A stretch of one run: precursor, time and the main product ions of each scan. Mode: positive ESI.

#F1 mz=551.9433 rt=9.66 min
Ion m/z & Height \\
541.4695 & 100 \\
373.2027 & 98 \\
226.9502 & 92 \\
243.1660 & 92 \\
276.1535 & 90 \\
439.2881 & 88 \\
313.2087 & 82 \\
549.4065 & 82 \\
419.2865 & 76 \\
545.3704 & 76 \\
251.0151 & 74 \\
262.9211 & 74 \\
419.2336 & 74 \\
536.9554 & 74 \\
542.3542 & 74 \\
232.1231 & 72 \\
280.8954 & 72 \\
418.8792 & 72 \\
491.9088 & 72 \\
543.8849 & 72 \\

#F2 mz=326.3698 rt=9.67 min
Ion m/z & Height \\
256.2632 & 100 \\
257.2650 & 31 \\
286.3102 & 21 \\
287.3144 & 20 \\
102.0912 & 14 \\
290.1544 & 14 \\
259.0381 & 12 \\
275.7534 & 12 \\
50.9102 & 11 \\
309.3086 & 11 \\
159.1477 & 10 \\
116.1048 & 10 \\
311.6963 & 10 \\
186.1854 & 10 \\
261.1302 & 10 \\
178.1852 & 10 \\
283.8778 & 10 \\

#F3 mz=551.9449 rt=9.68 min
Ion m/z & Height \\
547.1793 & 100 \\
543.9817 & 79 \\
550.2881 & 79 \\
139.1032 & 74 \\
398.8126 & 74 \\
204.2540 & 72 \\
171.0652 & 68 \\
544.3669 & 65 \\
549.4026 & 62 \\
487.3209 & 60 \\
548.6091 & 60 \\
376.1566 & 59 \\
347.8743 & 57 \\
264.9381 & 56 \\
525.2825 & 54 \\
540.9139 & 54 \\
543.3730 & 54 \\
275.1590 & 53 \\
336.7714 & 51 \\
418.8750 & 51 \\
416.8764 & 41 \\

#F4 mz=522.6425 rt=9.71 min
Ion m/z & Height \\
320.8702 & 100 \\
520.5850 & 94 \\
270.3137 & 65 \\
388.8517 & 57 \\
519.3351 & 48 \\
443.2884 & 45 \\
235.1341 & 43 \\
226.9533 & 41 \\
317.8985 & 41 \\
210.1138 & 39 \\
359.2065 & 38 \\
194.0592 & 37 \\
287.1022 & 34 \\
174.9492 & 33 \\
380.7361 & 33 \\
198.8672 & 32 \\
322.9783 & 32 \\
508.6779 & 31 \\
253.8763 & 30 \\
453.1540 & 30 \\
184.8927 & 30 \\
268.2937 & 30 \\
288.9272 & 30 \\
275.1758 & 29 \\
350.3431 & 29 \\
517.4484 & 29 \\
520.5139 & 24 \\

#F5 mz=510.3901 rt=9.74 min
Ion m/z & Height \\
508.5776 & 100 \\
141.1665 & 8 \\
479.2460 & 8 \\
495.4097 & 8 \\
242.9288 & 8 \\
254.1519 & 8 \\
291.1924 & 8 \\
507.3318 & 8 \\
373.7099 & 7 \\
398.2382 & 7 \\
499.3483 & 7 \\
306.8951 & 7 \\
319.2234 & 7 \\
508.3611 & 7 \\
508.8703 & 7 \\
135.0058 & 7 \\
177.1110 & 7 \\
155.0898 & 7 \\
164.9810 & 7 \\
441.3085 & 6 \\
408.4502 & 6 \\
213.1180 & 6 \\
340.0620 & 6 \\
256.2961 & 6 \\
234.0945 & 6 \\
475.4421 & 6 \\
228.9568 & 6 \\
323.2211 & 6 \\

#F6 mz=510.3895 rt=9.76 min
Ion m/z & Height \\
508.5782 & 100 \\
507.8603 & 11 \\
372.1764 & 10 \\
226.9498 & 10 \\
217.0543 & 10 \\
376.3220 & 9 \\
330.2521 & 9 \\
413.2654 & 9 \\
439.1538 & 9 \\
455.3157 & 9 \\
185.1304 & 9 \\
493.5508 & 8 \\
487.3641 & 8 \\
191.1042 & 8 \\
404.1623 & 8 \\
167.0292 & 8 \\
499.3452 & 8 \\
261.2360 & 7 \\
306.8947 & 7 \\
358.9077 & 7 \\
204.1058 & 7 \\
231.1929 & 7 \\
317.1964 & 7 \\
497.3331 & 7 \\
425.1733 & 7 \\
500.0925 & 7 \\
366.1475 & 7 \\
507.3236 & 6 \\

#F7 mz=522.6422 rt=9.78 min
Ion m/z & Height \\
520.5800 & 100 \\
262.9303 & 29 \\
236.1690 & 28 \\
518.8965 & 27 \\
226.9617 & 26 \\
224.9220 & 26 \\
327.2036 & 23 \\
508.3312 & 22 \\
270.3131 & 22 \\
141.1664 & 22 \\
385.2287 & 21 \\
185.1385 & 21 \\
383.8981 & 21 \\
188.0986 & 20 \\
258.1865 & 20 \\
379.9551 & 20 \\
488.3221 & 19 \\
304.0569 & 18 \\
429.2241 & 18 \\
241.9186 & 18 \\
274.8748 & 17 \\
301.1702 & 17 \\
309.0212 & 17 \\
459.1150 & 17 \\
278.8211 & 17 \\
213.2340 & 17 \\
454.3985 & 17 \\
455.1863 & 17 \\

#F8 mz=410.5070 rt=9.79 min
Ion m/z & Height \\
372.1648 & 100 \\
269.1582 & 87 \\
134.0917 & 84 \\
408.3195 & 77 \\
362.2364 & 74 \\
189.1234 & 72 \\
204.9595 & 72 \\
341.2331 & 72 \\
193.0566 & 70 \\
221.1745 & 70 \\
139.9986 & 67 \\
391.3175 & 67 \\
216.9195 & 66 \\
261.2295 & 64 \\
370.1217 & 62 \\
390.1808 & 61 \\
359.2395 & 59 \\
323.2251 & 49 \\

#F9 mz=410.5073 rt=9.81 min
Ion m/z & Height \\
371.1622 & 100 \\
408.7920 & 90 \\
327.2097 & 81 \\
209.0362 & 75 \\
134.9966 & 66 \\
173.1298 & 65 \\
222.1437 & 62 \\
395.3549 & 62 \\
244.9395 & 54 \\
259.0891 & 53 \\

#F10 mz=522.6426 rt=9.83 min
Ion m/z & Height \\
320.8625 & 100 \\
520.5784 & 99 \\
489.3428 & 81 \\
338.2514 & 73 \\
230.9389 & 65 \\
520.1756 & 59 \\
184.8863 & 58 \\
173.0224 & 54 \\
217.1159 & 54 \\
226.9498 & 54 \\
270.3113 & 54 \\
293.1375 & 54 \\
395.2201 & 54 \\
488.8280 & 54 \\
263.1208 & 53 \\
388.8536 & 53 \\
261.8410 & 51 \\
272.3340 & 51 \\
186.8971 & 50 \\
409.9633 & 50 \\
511.8140 & 50 \\
206.9441 & 49 \\
237.0750 & 49 \\
252.8781 & 49 \\
165.0882 & 45 \\
181.0891 & 45 \\
461.2792 & 45 \\

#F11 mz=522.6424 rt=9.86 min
Ion m/z & Height \\
320.8675 & 100 \\
520.5782 & 71 \\
187.0793 & 56 \\
229.1673 & 56 \\
519.3674 & 55 \\
252.8779 & 54 \\
270.3182 & 52 \\
519.2227 & 52 \\
488.3242 & 49 \\
294.9423 & 48 \\
297.1676 & 48 \\
167.1012 & 47 \\
288.9181 & 47 \\
517.3383 & 47 \\
386.8764 & 46 \\
386.1797 & 44 \\
313.2221 & 43 \\
520.4294 & 42 \\
160.0700 & 41 \\
431.1595 & 41 \\
275.2014 & 40 \\
285.1862 & 38 \\
478.1786 & 38 \\
485.3673 & 38 \\
456.8411 & 37 \\

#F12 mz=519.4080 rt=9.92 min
Ion m/z & Height \\
517.4356 & 100 \\
271.3174 & 90 \\
331.1679 & 86 \\
517.3680 & 80 \\
459.1880 & 75 \\
450.3200 & 71 \\
133.0961 & 70 \\
301.2397 & 70 \\
385.1823 & 68 \\
478.1794 & 68 \\
516.3638 & 68 \\
516.4118 & 66 \\
516.5203 & 66 \\
517.5067 & 66 \\
209.1053 & 63 \\
437.8543 & 63 \\
488.3315 & 63 \\
433.3403 & 61 \\
517.3349 & 53 \\

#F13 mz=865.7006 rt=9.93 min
Ion m/z & Height \\
226.9520 & 100 \\
728.7950 & 58 \\
318.8687 & 50 \\
294.9467 & 48 \\
796.7953 & 46 \\
320.8557 & 45 \\
430.9077 & 45 \\
792.7628 & 42 \\
242.9232 & 41 \\
288.9225 & 40 \\
315.2831 & 40 \\
569.3030 & 39 \\
343.1408 & 38 \\
594.7964 & 38 \\
253.0687 & 37 \\
458.9588 & 37 \\
664.8229 & 37 \\
451.8508 & 36 \\
729.7844 & 35 \\
756.5850 & 35 \\
299.3198 & 35 \\
301.1954 & 35 \\
434.3524 & 35 \\
439.1427 & 35 \\
305.1762 & 34 \\
498.9023 & 34 \\
566.8938 & 34 \\
634.8730 & 34 \\

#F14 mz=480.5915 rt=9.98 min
Ion m/z & Height \\
158.9596 & 100 \\
184.8953 & 79 \\
387.1063 & 75 \\
226.9562 & 69 \\
441.2671 & 67 \\
144.0775 & 65 \\
177.1747 & 65 \\
366.9520 & 65 \\
229.1136 & 64 \\
347.8373 & 63 \\
396.4836 & 63 \\
441.3244 & 63 \\
478.5497 & 63 \\
389.4548 & 60 \\
240.2662 & 58 \\
411.3066 & 57 \\
169.0466 & 54 \\
185.1118 & 54 \\
254.2885 & 53 \\
373.8718 & 53 \\
389.3410 & 53 \\
442.3377 & 53 \\
478.1232 & 53 \\
185.0469 & 51 \\
445.3181 & 49 \\

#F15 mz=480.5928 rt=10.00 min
Ion m/z & Height \\
472.8294 & 100 \\
153.0990 & 90 \\
181.0437 & 90 \\
413.2859 & 90 \\
478.3403 & 86 \\
343.1342 & 85 \\
207.1332 & 83 \\
307.1739 & 83 \\
422.4823 & 81 \\
286.3268 & 78 \\
464.7689 & 78 \\
477.4920 & 78 \\
170.7945 & 76 \\
231.0328 & 76 \\
408.1847 & 76 \\
255.3173 & 74 \\
213.0308 & 72 \\
411.1246 & 72 \\
422.7809 & 71 \\
443.7402 & 71 \\
253.8822 & 69 \\
346.7838 & 69 \\
440.3391 & 69 \\
441.2820 & 69 \\
458.3185 & 69 \\
475.3292 & 69 \\
410.1085 & 67 \\
440.8570 & 67 \\

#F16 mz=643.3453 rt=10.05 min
Ion m/z & Height \\
539.2378 & 100 \\
371.1501 & 89 \\
593.8295 & 89 \\
612.2844 & 85 \\
226.9499 & 81 \\
618.9194 & 81 \\
640.9117 & 81 \\
369.1540 & 80 \\
575.4326 & 80 \\
442.8740 & 78 \\
368.1149 & 76 \\
444.2054 & 76 \\
640.4038 & 76 \\
216.9254 & 74 \\
333.2203 & 74 \\
573.4166 & 74 \\
487.3643 & 70 \\
488.8765 & 70 \\
575.4947 & 70 \\
634.0342 & 70 \\
641.4213 & 70 \\
469.1961 & 69 \\
528.2163 & 69 \\
158.9694 & 67 \\
484.2461 & 67 \\
527.2411 & 67 \\
303.1522 & 65 \\
495.3120 & 65 \\

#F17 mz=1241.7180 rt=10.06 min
Ion m/z & Height \\
621.3067 & 100 \\
622.3090 & 47 \\
623.3115 & 13 \\
226.9511 & 10 \\
620.3076 & 6 \\
624.3254 & 5 \\
643.2875 & 5 \\
566.8785 & 5 \\
561.3157 & 4 \\
621.1788 & 4 \\
645.3118 & 3 \\
373.9251 & 3 \\
736.5870 & 3 \\
829.2787 & 3 \\
311.9313 & 3 \\
504.1813 & 3 \\
621.2147 & 3 \\
1049.7306 & 3 \\
1050.4333 & 3 \\
609.6924 & 3 \\
589.2708 & 3 \\
811.7131 & 3 \\
1058.2574 & 3 \\
745.7906 & 3 \\
838.8292 & 3 \\
1213.2556 & 3 \\
294.9425 & 3 \\
363.9313 & 3 \\

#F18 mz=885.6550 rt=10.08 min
Ion m/z & Height \\
495.2962 & 100 \\
494.5629 & 61 \\
496.2997 & 39 \\
495.5645 & 35 \\
413.2660 & 23 \\
226.9508 & 17 \\
492.5534 & 12 \\
497.3056 & 10 \\
362.9265 & 8 \\
181.1369 & 7 \\
496.5728 & 7 \\
415.2570 & 7 \\
537.3038 & 7 \\
361.1875 & 7 \\
601.1039 & 7 \\
200.9566 & 6 \\
495.3745 & 6 \\
601.1917 & 6 \\
644.5725 & 6 \\
447.8940 & 6 \\
165.1748 & 6 \\
346.3457 & 6 \\
530.1146 & 6 \\
250.9479 & 6 \\
158.9615 & 5 \\
161.0934 & 5 \\
385.1733 & 5 \\
412.4761 & 5 \\

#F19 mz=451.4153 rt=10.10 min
Ion m/z & Height \\
413.2647 & 100 \\
214.2552 & 28 \\
320.8608 & 26 \\
259.0283 & 24 \\
314.8374 & 22 \\
242.2841 & 22 \\
381.2909 & 20 \\
414.2712 & 20 \\
177.0898 & 19 \\
377.3343 & 19 \\
338.0943 & 19 \\
436.4148 & 19 \\

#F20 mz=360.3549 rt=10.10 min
Ion m/z & Height \\
158.9643 & 100 \\
226.9478 & 55 \\
249.1552 & 33 \\

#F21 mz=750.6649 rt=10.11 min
Ion m/z & Height \\
413.2661 & 100 \\
711.3766 & 36 \\
301.1412 & 17 \\
709.3817 & 17 \\
414.2701 & 16 \\
226.9546 & 15 \\
710.3804 & 15 \\
415.2761 & 12 \\
747.8478 & 10 \\
242.1293 & 8 \\
443.8870 & 8 \\
546.9834 & 8 \\
329.2490 & 8 \\
607.0916 & 8 \\
221.0211 & 7 \\
414.7788 & 7 \\
361.6689 & 6 \\
693.3483 & 6 \\
417.3409 & 6 \\
432.2390 & 6 \\
735.4106 & 6 \\
716.9498 & 6 \\
702.5211 & 6 \\
451.3634 & 6 \\
550.4558 & 6 \\
613.4175 & 6 \\
728.7993 & 6 \\
397.2403 & 6 \\

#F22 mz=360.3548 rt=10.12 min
Ion m/z & Height \\
158.9631 & 100 \\
226.9510 & 51 \\
358.3673 & 23 \\
358.1447 & 20 \\
329.0462 & 19 \\
357.2187 & 19 \\
179.1481 & 17 \\
260.0352 & 17 \\
282.1341 & 17 \\
298.8790 & 17 \\
90.9793 & 17 \\
265.0874 & 15 \\
288.9324 & 15 \\
259.0895 & 14 \\
254.0126 & 14 \\
358.2229 & 14 \\
182.2158 & 13 \\
355.4002 & 12 \\

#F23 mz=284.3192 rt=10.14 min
Ion m/z & Height \\
282.2835 & 100 \\
266.2828 & 94 \\
215.9888 & 75 \\
209.1916 & 66 \\
219.2175 & 64 \\
247.2400 & 64 \\
282.1906 & 64 \\
257.2701 & 60 \\
184.1684 & 59 \\
265.2491 & 59 \\
188.1070 & 57 \\
253.2265 & 55 \\
235.9553 & 53 \\
240.7289 & 53 \\
238.0659 & 52 \\
135.1122 & 51 \\
159.1376 & 51 \\
168.9016 & 51 \\
128.1321 & 49 \\
243.8912 & 49 \\
244.8492 & 49 \\
268.3105 & 49 \\
89.0875 & 48 \\
125.9097 & 48 \\
268.2877 & 48 \\
281.2689 & 48 \\

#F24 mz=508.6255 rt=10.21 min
Ion m/z & Height \\
256.3014 & 100 \\
226.9483 & 84 \\
439.1540 & 78 \\
371.1624 & 74 \\
373.7608 & 58 \\
262.8667 & 56 \\
226.0103 & 51 \\
347.6673 & 51 \\
483.1667 & 51 \\
158.9667 & 50 \\
494.5698 & 50 \\
270.3173 & 47 \\
357.9221 & 46 \\
392.9778 & 45 \\
463.7970 & 45 \\
478.2675 & 45 \\
505.4167 & 45 \\
286.9138 & 44 \\
249.2532 & 43 \\
414.7891 & 43 \\
375.8140 & 42 \\
426.1359 & 42 \\
256.1676 & 41 \\
282.8970 & 41 \\
311.0333 & 41 \\
489.2740 & 41 \\
256.2654 & 40 \\
387.7218 & 40 \\

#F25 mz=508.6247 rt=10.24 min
Ion m/z & Height \\
371.1616 & 100 \\
467.3519 & 88 \\
387.3067 & 73 \\
506.5620 & 66 \\
199.0976 & 64 \\
373.2187 & 64 \\
499.2982 & 59 \\
464.3672 & 58 \\
270.3226 & 55 \\
469.0095 & 55 \\
162.1365 & 54 \\
180.0950 & 54 \\
306.8983 & 54 \\
486.3561 & 53 \\
277.2197 & 51 \\
336.2867 & 51 \\
397.2335 & 51 \\
443.1549 & 51 \\
288.1555 & 50 \\
380.8453 & 50 \\
471.7844 & 49 \\
489.8089 & 47 \\
499.3649 & 47 \\
223.2846 & 46 \\
305.9067 & 46 \\
388.8589 & 46 \\
252.8853 & 45 \\
453.7861 & 45 \\

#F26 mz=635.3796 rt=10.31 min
Ion m/z & Height \\
561.2859 & 100 \\
562.2885 & 43 \\
563.2994 & 43 \\
564.3026 & 19 \\
461.2302 & 19 \\
460.2239 & 14 \\
607.2917 & 13 \\
533.2519 & 11 \\
534.2587 & 9 \\
462.2363 & 8 \\
517.2562 & 6 \\
535.2723 & 6 \\
459.2146 & 6 \\
608.2956 & 6 \\
487.2500 & 5 \\
447.2176 & 5 \\
565.3050 & 5 \\
589.2797 & 5 \\
519.2349 & 4 \\
473.2324 & 4 \\
606.2824 & 4 \\
515.2397 & 4 \\
226.9505 & 4 \\
590.2822 & 3 \\
433.2340 & 3 \\
536.2773 & 3 \\
520.2735 & 3 \\

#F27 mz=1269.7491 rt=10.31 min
Ion m/z & Height \\
635.3229 & 100 \\
636.3236 & 45 \\
637.3294 & 11 \\
634.3137 & 3 \\
657.3058 & 3 \\
226.9491 & 2 \\
638.3279 & 2 \\

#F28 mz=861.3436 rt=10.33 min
Ion m/z & Height \\
657.3027 & 100 \\
658.3043 & 20 \\
659.3123 & 18 \\
679.2935 & 15 \\
725.2908 & 15 \\
226.9513 & 14 \\
680.2773 & 12 \\
726.2928 & 11 \\
320.8618 & 10 \\
226.1683 & 9 \\
727.8757 & 9 \\
482.7850 & 8 \\
509.8940 & 7 \\
296.9965 & 7 \\
430.9120 & 7 \\
486.3503 & 7 \\
681.2983 & 7 \\
819.0372 & 7 \\
325.1090 & 7 \\
633.2231 & 7 \\
658.6484 & 7 \\
362.9178 & 7 \\
455.3118 & 6 \\
549.3080 & 6 \\
620.6782 & 6 \\
791.0978 & 6 \\
216.9109 & 6 \\
474.3320 & 6 \\

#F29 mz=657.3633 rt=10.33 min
Ion m/z & Height \\
539.2379 & 100 \\
585.2834 & 88 \\
540.2430 & 84 \\
586.2849 & 79 \\
469.1996 & 43 \\
611.2594 & 35 \\
485.2239 & 34 \\
541.2095 & 34 \\
320.8714 & 31 \\
470.2075 & 31 \\
469.2326 & 28 \\
538.2280 & 26 \\
619.8802 & 23 \\
425.1653 & 23 \\
522.5065 & 22 \\
490.1621 & 20 \\
407.4533 & 20 \\
537.2112 & 20 \\
456.8524 & 19 \\
547.8911 & 19 \\
158.9644 & 19 \\
642.2575 & 19 \\
159.9644 & 18 \\
193.2198 & 18 \\
540.3073 & 18 \\
555.2269 & 18 \\
193.0844 & 18 \\
635.5984 & 18 \\

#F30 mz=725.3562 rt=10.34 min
Ion m/z & Height \\
657.3028 & 100 \\
658.3077 & 40 \\
679.2833 & 18 \\
659.3093 & 13 \\
680.2918 & 10 \\
678.8076 & 7 \\
158.9569 & 7 \\
226.9530 & 6 \\
721.4783 & 6 \\
697.3120 & 6 \\
106.9481 & 6 \\
686.4410 & 5 \\
216.9217 & 5 \\
681.2956 & 5 \\
320.8536 & 5 \\
228.1265 & 5 \\
333.2058 & 5 \\
633.2427 & 5 \\
566.8970 & 4 \\
640.4485 & 4 \\
294.9323 & 4 \\
317.9022 & 4 \\
252.8738 & 4 \\
315.1834 & 4 \\
489.3167 & 4 \\
628.2708 & 4 \\
665.4010 & 4 \\
420.8928 & 4 \\

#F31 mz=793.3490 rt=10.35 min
Ion m/z & Height \\
657.3043 & 100 \\
658.3038 & 78 \\
791.4918 & 17 \\
659.3299 & 9 \\
479.4113 & 7 \\
505.2095 & 7 \\
555.6919 & 7 \\
703.2985 & 7 \\
725.2999 & 7 \\
791.4374 & 7 \\
389.6743 & 6 \\
456.1570 & 6 \\
579.1617 & 6 \\
590.9191 & 6 \\
727.4891 & 6 \\
759.4646 & 6 \\
121.0828 & 6 \\
315.6852 & 6 \\
712.3911 & 6 \\
742.3063 & 6 \\
729.0570 & 6 \\
752.3965 & 6 \\
320.8588 & 6 \\
657.3927 & 6 \\
660.2885 & 6 \\
679.2968 & 6 \\
549.3312 & 5 \\
662.8796 & 5 \\

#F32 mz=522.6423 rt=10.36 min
Ion m/z & Height \\
320.8584 & 100 \\
388.8540 & 87 \\
270.3148 & 75 \\
489.3295 & 69 \\
252.8805 & 64 \\
322.8667 & 62 \\
520.5839 & 61 \\
275.2048 & 57 \\
306.9052 & 56 \\
226.9543 & 50 \\
173.1008 & 49 \\
227.9520 & 48 \\
455.1925 & 48 \\
519.8442 & 48 \\
236.1048 & 47 \\
182.0516 & 46 \\
502.4401 & 46 \\
520.3593 & 45 \\
271.0450 & 44 \\
506.5266 & 44 \\
357.6761 & 43 \\
370.7114 & 43 \\
488.3221 & 43 \\
185.8920 & 42 \\
231.1990 & 42 \\
395.7225 & 42 \\
481.2950 & 42 \\
317.9019 & 41 \\

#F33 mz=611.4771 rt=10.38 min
Ion m/z & Height \\
608.9489 & 100 \\
362.9189 & 98 \\
609.4349 & 81 \\
226.9498 & 76 \\
498.8959 & 71 \\
609.6770 & 68 \\
540.8879 & 53 \\
608.8660 & 52 \\
577.8497 & 49 \\
605.3318 & 47 \\
173.1496 & 46 \\
600.4170 & 46 \\
609.3357 & 46 \\
132.9627 & 44 \\
326.3186 & 44 \\
574.2488 & 44 \\
582.3977 & 44 \\
609.9739 & 44 \\
576.3632 & 43 \\
600.9193 & 43 \\
146.1216 & 41 \\
279.2298 & 41 \\
456.9429 & 41 \\
475.1246 & 41 \\
604.0450 & 41 \\
243.9094 & 40 \\
482.8279 & 40 \\
509.5788 & 40 \\

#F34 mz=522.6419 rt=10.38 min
Ion m/z & Height \\
520.5695 & 100 \\
270.3076 & 70 \\
320.8637 & 70 \\
388.8505 & 67 \\
271.3136 & 65 \\
509.6012 & 46 \\
158.9617 & 42 \\
313.1797 & 41 \\
133.0981 & 41 \\
270.3310 & 41 \\
249.0700 & 39 \\
489.2940 & 39 \\
409.0851 & 37 \\
247.1237 & 36 \\
494.2491 & 36 \\
111.1198 & 33 \\
117.0316 & 33 \\
184.8897 & 32 \\
216.9281 & 32 \\
226.2158 & 31 \\
268.3002 & 31 \\
455.1286 & 31 \\
456.8415 & 31 \\
179.0996 & 30 \\
271.2775 & 29 \\
519.5581 & 29 \\
506.5067 & 28 \\

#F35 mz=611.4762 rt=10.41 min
Ion m/z & Height \\
609.4363 & 100 \\
608.6691 & 63 \\
530.9451 & 38 \\
539.2390 & 35 \\
197.2314 & 34 \\
313.1975 & 34 \\
387.2465 & 32 \\
388.8692 & 32 \\
512.3317 & 30 \\
158.9634 & 30 \\
275.1190 & 30 \\
404.9066 & 29 \\
600.4320 & 29 \\
568.7505 & 28 \\
201.0529 & 28 \\
418.0033 & 28 \\
472.9029 & 28 \\
583.8683 & 28 \\
166.9983 & 27 \\
357.1420 & 27 \\
443.2621 & 27 \\
576.8938 & 27 \\
200.8639 & 26 \\
301.2220 & 26 \\
576.3752 & 26 \\
474.9341 & 26 \\
540.9407 & 26 \\
609.6724 & 26 \\

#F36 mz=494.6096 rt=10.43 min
Ion m/z & Height \\
226.9511 & 100 \\
288.9214 & 16 \\
492.5448 & 16 \\
270.3172 & 15 \\
158.9630 & 14 \\
243.2900 & 14 \\
362.9266 & 11 \\
489.8060 & 11 \\
396.2964 & 10 \\
487.7152 & 9 \\
242.2874 & 9 \\
291.9359 & 9 \\
472.1886 & 9 \\
492.5961 & 9 \\
471.7866 & 9 \\
491.2634 & 8 \\
90.9848 & 8 \\
245.9647 & 8 \\
364.0979 & 8 \\
469.1281 & 8 \\
306.8143 & 8 \\
271.3070 & 8 \\
294.9315 & 8 \\
298.1631 & 8 \\
398.4502 & 8 \\
292.9159 & 7 \\
479.5414 & 7 \\
359.1375 & 7 \\

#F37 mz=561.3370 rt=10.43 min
Ion m/z & Height \\
559.3848 & 100 \\
533.2586 & 91 \\
535.2626 & 91 \\
534.2518 & 85 \\
461.2318 & 70 \\
475.2357 & 70 \\
478.9969 & 59 \\
158.9623 & 53 \\
517.2703 & 53 \\
221.9210 & 52 \\
473.2399 & 52 \\
288.9214 & 51 \\
263.1237 & 49 \\
559.5789 & 47 \\
231.1777 & 46 \\
448.2189 & 46 \\
465.2102 & 46 \\
447.2438 & 45 \\
227.9489 & 44 \\
548.3842 & 44 \\
299.9868 & 43 \\
312.0997 & 43 \\
218.9285 & 42 \\
349.2814 & 42 \\
362.9188 & 42 \\
460.2239 & 41 \\
474.2442 & 40 \\
515.3669 & 40 \\

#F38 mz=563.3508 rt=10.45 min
Ion m/z & Height \\
561.2847 & 100 \\
535.2708 & 77 \\
535.3057 & 71 \\
447.2151 & 66 \\
435.2500 & 41 \\
536.3030 & 39 \\
362.9232 & 35 \\
430.9108 & 33 \\
226.9515 & 33 \\
434.2472 & 32 \\
536.2744 & 30 \\
433.2007 & 26 \\
461.2307 & 25 \\
507.2791 & 24 \\
436.2593 & 22 \\
517.2611 & 16 \\
448.2219 & 15 \\
462.2408 & 14 \\
534.2613 & 14 \\
449.2645 & 13 \\
508.2760 & 11 \\
158.9623 & 11 \\
405.2071 & 10 \\
294.9355 & 10 \\
520.2456 & 10 \\
537.3117 & 10 \\
518.2639 & 10 \\
434.2054 & 9 \\

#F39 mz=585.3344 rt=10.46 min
Ion m/z & Height \\
582.9039 & 100 \\
226.9473 & 71 \\
582.4003 & 58 \\
583.3964 & 46 \\
290.0591 & 35 \\
294.2491 & 31 \\
224.0217 & 29 \\
313.1764 & 26 \\
180.9927 & 25 \\
557.3954 & 24 \\
362.9284 & 24 \\
407.2041 & 24 \\
547.3413 & 22 \\
554.3134 & 22 \\
242.9255 & 22 \\
537.6600 & 22 \\
319.2160 & 21 \\
323.9115 & 21 \\
560.9667 & 21 \\
298.3144 & 21 \\
332.8352 & 21 \\
508.3761 & 21 \\
515.3265 & 21 \\
241.0776 & 20 \\
248.1666 & 20 \\
252.8685 & 20 \\
328.0032 & 19 \\
331.2327 & 19 \\

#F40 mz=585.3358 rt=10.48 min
Ion m/z & Height \\
582.3979 & 100 \\
583.4047 & 74 \\
379.9070 & 56 \\
361.2339 & 43 \\
582.9254 & 43 \\
225.1670 & 43 \\
243.9440 & 42 \\
176.9389 & 40 \\
211.1473 & 37 \\
257.2030 & 37 \\
284.8541 & 36 \\
281.9065 & 35 \\
475.8674 & 34 \\
561.4009 & 34 \\
226.9499 & 34 \\
335.8408 & 34 \\
517.7736 & 34 \\
420.8889 & 33 \\
556.8794 & 33 \\
516.3755 & 32 \\
428.6559 & 31 \\
583.4796 & 31 \\
448.8011 & 30 \\
583.2668 & 30 \\
289.1756 & 30 \\
298.3216 & 30 \\
469.9955 & 30 \\
545.5325 & 30 \\

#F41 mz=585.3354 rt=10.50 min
Ion m/z & Height \\
582.4031 & 100 \\
582.9039 & 44 \\
553.3683 & 33 \\
226.9498 & 31 \\
583.3979 & 29 \\
525.1209 & 19 \\
158.9696 & 18 \\
519.3552 & 18 \\
242.9161 & 18 \\
362.9205 & 18 \\
568.3149 & 18 \\
583.4407 & 17 \\
161.0662 & 17 \\
554.3751 & 17 \\
570.7414 & 17 \\
174.9411 & 16 \\
362.8848 & 16 \\
583.2994 & 16 \\
509.1578 & 16 \\
243.9597 & 15 \\
361.2359 & 15 \\
371.2217 & 15 \\
265.1390 & 15 \\
582.8505 & 15 \\
311.8860 & 15 \\
583.6530 & 15 \\
97.0618 & 14 \\
311.2538 & 14 \\

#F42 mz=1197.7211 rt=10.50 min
Ion m/z & Height \\
563.3016 & 100 \\
635.3224 & 68 \\
564.3038 & 45 \\
636.3275 & 26 \\
565.3059 & 11 \\
634.3134 & 7 \\
562.2921 & 7 \\
226.9511 & 7 \\
362.9224 & 5 \\
637.3336 & 5 \\
430.9207 & 4 \\
561.2920 & 4 \\
634.8828 & 4 \\
638.3282 & 4 \\
658.3017 & 3 \\
657.3137 & 3 \\
587.2831 & 2 \\
562.3492 & 2 \\
520.6348 & 2 \\
554.7781 & 2 \\
634.8696 & 2 \\
659.3027 & 2 \\
914.7877 & 2 \\

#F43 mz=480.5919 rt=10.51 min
Ion m/z & Height \\
438.2376 & 100 \\
350.7042 & 98 \\
256.3072 & 90 \\
284.3373 & 90 \\
242.2806 & 88 \\
412.8090 & 84 \\
441.2906 & 84 \\
224.1620 & 78 \\
397.2247 & 78 \\
428.9198 & 78 \\
478.5429 & 76 \\
241.0903 & 75 \\
371.1565 & 75 \\
356.7215 & 73 \\
461.3610 & 71 \\
200.1289 & 69 \\

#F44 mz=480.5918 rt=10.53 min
Ion m/z & Height \\
371.1638 & 100 \\
256.3104 & 93 \\
344.8781 & 88 \\
158.9669 & 86 \\
128.0689 & 79 \\
399.0228 & 79 \\
121.0741 & 74 \\
243.9470 & 72 \\
477.3441 & 72 \\
242.1788 & 69 \\
420.8030 & 69 \\
441.3041 & 69 \\
228.2645 & 67 \\
100.1100 & 66 \\
419.2045 & 66 \\
446.7883 & 62 \\
300.3146 & 60 \\
327.9241 & 60 \\
410.9995 & 60 \\
441.8811 & 60 \\
449.0666 & 60 \\
254.2822 & 55 \\
478.5078 & 53 \\
478.3317 & 50 \\

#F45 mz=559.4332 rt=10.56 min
Ion m/z & Height \\
535.3000 & 100 \\
535.2745 & 93 \\
435.2521 & 93 \\
447.2185 & 56 \\
433.2026 & 48 \\
534.2616 & 43 \\
461.2346 & 39 \\
462.2391 & 32 \\
536.3009 & 30 \\
507.2750 & 27 \\
517.2597 & 22 \\
226.9493 & 21 \\
434.2498 & 18 \\
506.2267 & 17 \\
557.4346 & 16 \\
548.2796 & 13 \\
448.2241 & 13 \\
489.2695 & 13 \\
262.9919 & 12 \\
553.1249 & 11 \\
547.2708 & 11 \\
556.0300 & 11 \\
436.2512 & 11 \\
216.9226 & 10 \\
330.1910 & 10 \\
474.2380 & 10 \\
506.2686 & 10 \\
149.9493 & 9 \\

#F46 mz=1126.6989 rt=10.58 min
Ion m/z & Height \\
563.2985 & 100 \\
564.3001 & 36 \\
565.3050 & 17 \\
636.3196 & 15 \\
562.2903 & 14 \\
226.9518 & 13 \\
635.3181 & 10 \\
566.8963 & 8 \\
1083.2120 & 6 \\
923.8593 & 6 \\
1062.5521 & 6 \\
158.9680 & 6 \\
566.3015 & 6 \\
585.2778 & 6 \\
662.0835 & 6 \\
325.0188 & 5 \\
348.8651 & 5 \\
725.4341 & 5 \\
227.9549 & 5 \\
430.9776 & 5 \\
840.5522 & 5 \\
454.7466 & 5 \\
464.3394 & 5 \\
516.8767 & 5 \\
854.7858 & 5 \\
651.8733 & 5 \\
498.8933 & 5 \\
657.3055 & 5 \\

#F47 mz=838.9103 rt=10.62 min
Ion m/z & Height \\
226.9516 & 100 \\
158.9625 & 45 \\
702.8662 & 27 \\
566.8842 & 22 \\
634.8673 & 18 \\
362.9250 & 17 \\
635.8932 & 15 \\
426.8338 & 12 \\
567.8885 & 11 \\
568.9115 & 11 \\
770.8539 & 11 \\
227.9559 & 11 \\
430.9164 & 10 \\
404.8960 & 9 \\
159.0200 & 9 \\
294.9438 & 9 \\
242.9337 & 9 \\
364.9276 & 9 \\
586.2961 & 9 \\
376.3001 & 9 \\
432.9106 & 9 \\
499.9073 & 8 \\
658.7778 & 8 \\
471.3391 & 8 \\
165.1169 & 8 \\
498.9013 & 8 \\
159.9649 & 8 \\
271.9837 & 8 \\

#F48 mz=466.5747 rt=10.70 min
Ion m/z & Height \\
427.3590 & 100 \\
428.3782 & 83 \\
250.1900 & 47 \\
290.2191 & 43 \\
464.2808 & 42 \\
348.3757 & 40 \\
464.1822 & 39 \\
197.9227 & 37 \\
428.3475 & 37 \\
215.1390 & 37 \\
264.9222 & 37 \\
427.2899 & 37 \\
183.1113 & 35 \\
211.1505 & 35 \\
295.2370 & 34 \\
95.0804 & 32 \\
227.9556 & 32 \\
324.3565 & 32 \\
399.2064 & 32 \\
353.2541 & 31 \\
189.0499 & 30 \\
259.1087 & 30 \\
295.9486 & 30 \\
399.1746 & 30 \\

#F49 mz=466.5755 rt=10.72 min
Ion m/z & Height \\
165.0911 & 100 \\
226.9500 & 79 \\
464.5151 & 77 \\
217.8822 & 76 \\
242.2815 & 73 \\
463.3464 & 73 \\
464.3363 & 67 \\
433.8212 & 65 \\
362.9191 & 58 \\
365.1628 & 58 \\
329.2338 & 56 \\
161.0133 & 55 \\
198.9934 & 55 \\
316.7932 & 55 \\
430.9209 & 55 \\
442.7814 & 55 \\
463.2693 & 55 \\
401.2164 & 53 \\
428.3565 & 53 \\
427.3649 & 52 \\

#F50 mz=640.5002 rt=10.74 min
Ion m/z & Height \\
637.3313 & 100 \\
226.9503 & 99 \\
638.4785 & 76 \\
637.9711 & 71 \\
228.0219 & 70 \\
638.3280 & 57 \\
507.1277 & 43 \\
605.4011 & 38 \\
562.2803 & 37 \\
311.2850 & 35 \\
411.0922 & 35 \\
638.5982 & 34 \\
637.4363 & 33 \\
633.9140 & 31 \\
175.1305 & 30 \\
233.1789 & 30 \\
207.1045 & 30 \\
636.3253 & 29 \\
456.8264 & 28 \\
583.8735 & 28 \\
564.3463 & 28 \\
623.4025 & 28 \\
566.8685 & 27 \\
566.9017 & 26 \\
276.9506 & 26 \\
522.3245 & 26 \\
237.1180 & 25 \\
508.8565 & 25 \\

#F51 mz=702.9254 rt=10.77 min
Ion m/z & Height \\
226.9492 & 100 \\
430.9144 & 66 \\
158.9620 & 41 \\
498.8990 & 33 \\
362.9263 & 25 \\
566.8864 & 23 \\
701.3839 & 16 \\
158.9921 & 12 \\
660.8973 & 12 \\
571.4496 & 12 \\
669.4673 & 11 \\
270.9766 & 10 \\
672.9160 & 10 \\
613.3930 & 10 \\
261.1430 & 10 \\
495.2015 & 10 \\
657.3776 & 9 \\
438.3165 & 9 \\
699.0290 & 9 \\
227.9583 & 9 \\
363.8214 & 9 \\
465.0822 & 9 \\
639.4059 & 9 \\
252.8814 & 9 \\
427.2317 & 9 \\
498.9590 & 9 \\
521.2339 & 9 \\
200.9544 & 9 \\

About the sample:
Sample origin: Cyanobacteria
Mass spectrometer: maXis
Preparation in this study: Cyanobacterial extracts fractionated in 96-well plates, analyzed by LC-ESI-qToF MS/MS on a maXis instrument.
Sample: method: LC-ESI-qToF MS/MS, maXis
Data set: Cyanobacteria
Accession: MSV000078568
